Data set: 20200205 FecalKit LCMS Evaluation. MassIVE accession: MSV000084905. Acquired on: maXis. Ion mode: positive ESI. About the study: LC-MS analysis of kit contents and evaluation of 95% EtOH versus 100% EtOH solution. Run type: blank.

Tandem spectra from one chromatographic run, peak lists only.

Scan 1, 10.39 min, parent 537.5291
peak 282.2654 100 / peak 537.5294 34 / peak 299.2943 23 / peak 90.9479 21 / peak 209.0630 14 / peak 226.9313 12 / peak 281.2831 12 / peak 237.1024 11 / peak 534.4578 10 / peak 189.0245 9 / peak 254.2331 9 / peak 466.9602 9 / peak 477.1887 9 / peak 370.0529 9

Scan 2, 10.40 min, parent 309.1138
peak 307.1748 100 / peak 97.0705 84 / peak 307.1417 69 / peak 175.0108 61 / peak 82.9131 54 / peak 181.0646 45 / peak 240.9572 35 / peak 123.0146 34 / peak 233.0273 34 / peak 221.1073 32 / peak 124.0601 29 / peak 221.0681 26 / peak 143.0138 26 / peak 93.0042 25

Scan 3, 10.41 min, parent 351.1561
peak 349.1869 100 / peak 216.9041 72 / peak 90.9464 56 / peak 80.9175 48 / peak 221.0629 44 / peak 349.1501 42 / peak 293.1294 31 / peak 315.1774 29 / peak 217.0686 27 / peak 158.9414 23 / peak 221.0994 23 / peak 295.1028 22 / peak 179.0573 20 / peak 213.9694 19

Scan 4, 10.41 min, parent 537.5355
peak 282.2694 100 / peak 537.5322 34 / peak 158.9427 20 / peak 479.2943 12 / peak 535.2730 12 / peak 281.2810 12 / peak 335.1758 11 / peak 283.2635 10 / peak 309.1305 9 / peak 275.0576 9 / peak 193.9996 8 / peak 348.1774 8 / peak 165.0956 8 / peak 178.0711 7

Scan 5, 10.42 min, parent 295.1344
peak 90.9469 100 / peak 158.9427 86 / peak 226.9383 46 / peak 237.0943 33 / peak 293.1599 32 / peak 123.0175 27 / peak 293.1218 27 / peak 124.9961 18 / peak 181.0614 18 / peak 205.0603 14 / peak 156.9675 13 / peak 293.1959 12 / peak 123.0519 11 / peak 160.9957 11

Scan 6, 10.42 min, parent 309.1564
peak 123.0136 100 / peak 139.1245 95 / peak 172.9988 87 / peak 307.1330 78 / peak 307.1620 68 / peak 207.0790 63 / peak 175.0154 62 / peak 126.9550 61 / peak 307.1029 54 / peak 233.1037 53 / peak 99.0520 46 / peak 153.0998 46 / peak 257.0931 46 / peak 140.0519 45

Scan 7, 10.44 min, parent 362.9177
peak 226.9348 100 / peak 90.9467 81 / peak 158.9422 75 / peak 361.2591 40 / peak 361.1305 35 / peak 361.1569 35 / peak 295.1006 26 / peak 361.2269 21 / peak 295.0163 12 / peak 305.1556 10 / peak 294.9330 9 / peak 275.1546 9 / peak 190.0393 9 / peak 209.0629 9

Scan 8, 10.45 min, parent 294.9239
peak 226.9356 100 / peak 90.9476 84 / peak 158.9420 78 / peak 237.0919 38 / peak 293.1609 37 / peak 257.0388 19 / peak 293.1262 19 / peak 123.0180 18 / peak 83.0549 17 / peak 177.0708 17 / peak 235.1125 17 / peak 237.1277 16 / peak 124.9925 14 / peak 179.0445 14

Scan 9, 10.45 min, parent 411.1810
peak 409.2095 100 / peak 409.1703 35 / peak 409.2574 27 / peak 237.0926 24 / peak 409.1369 22 / peak 276.9341 18 / peak 295.1311 17 / peak 272.9580 17 / peak 223.0777 15 / peak 267.1147 15 / peak 233.0974 14 / peak 340.9536 13 / peak 351.2038 13 / peak 107.9399 12

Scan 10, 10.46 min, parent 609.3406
peak 609.3394 100 / peak 607.3343 16 / peak 607.2186 11 / peak 158.9436 11 / peak 607.2915 10 / peak 336.9276 10 / peak 607.3759 9 / peak 607.4083 9 / peak 193.0665 9 / peak 259.0765 8 / peak 181.0655 8 / peak 294.2090 8 / peak 122.0371 8 / peak 335.1341 8

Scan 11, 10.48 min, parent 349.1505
peak 347.2519 100 / peak 347.1608 59 / peak 291.1332 56 / peak 347.2113 53 / peak 157.0662 37 / peak 220.0063 37 / peak 281.1166 37 / peak 233.0643 36 / peak 269.0506 34 / peak 221.0711 31 / peak 291.1055 31 / peak 315.1093 31 / peak 154.9627 30 / peak 192.0864 30

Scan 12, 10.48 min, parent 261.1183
peak 261.1168 100 / peak 90.9490 15 / peak 243.0449 6 / peak 138.9597 4 / peak 161.0786 4 / peak 164.0522 4 / peak 123.0556 4 / peak 173.0689 4 / peak 202.9730 4 / peak 205.0682 4 / peak 124.0236 3 / peak 205.0207 3 / peak 203.0041 3 / peak 138.0760 3

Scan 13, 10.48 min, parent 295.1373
peak 295.1403 100 / peak 90.9476 98 / peak 158.9427 36 / peak 293.1299 18 / peak 137.0355 17 / peak 226.9379 16 / peak 179.0441 15 / peak 237.0950 15 / peak 220.0808 14 / peak 227.0079 12 / peak 179.0842 11 / peak 123.0182 11 / peak 254.9693 10 / peak 231.0834 9

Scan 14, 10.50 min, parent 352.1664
peak 352.1713 100 / peak 90.9473 75 / peak 179.0482 74 / peak 216.9019 69 / peak 123.0156 63 / peak 283.1035 60 / peak 226.9314 55 / peak 263.1133 53 / peak 291.1446 50 / peak 132.9637 44 / peak 293.1240 43 / peak 193.0646 40 / peak 265.1262 39 / peak 158.9442 38

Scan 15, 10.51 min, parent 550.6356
peak 550.6281 100 / peak 298.3347 9 / peak 299.3361 2 / peak 251.1150 2 / peak 243.0514 1 / peak 211.0792 1 / peak 468.9855 1 / peak 483.2504 1 / peak 343.2215 1 / peak 209.0584 1 / peak 296.3254 1 / peak 546.5057 1 / peak 279.1911 1 / peak 283.0768 1
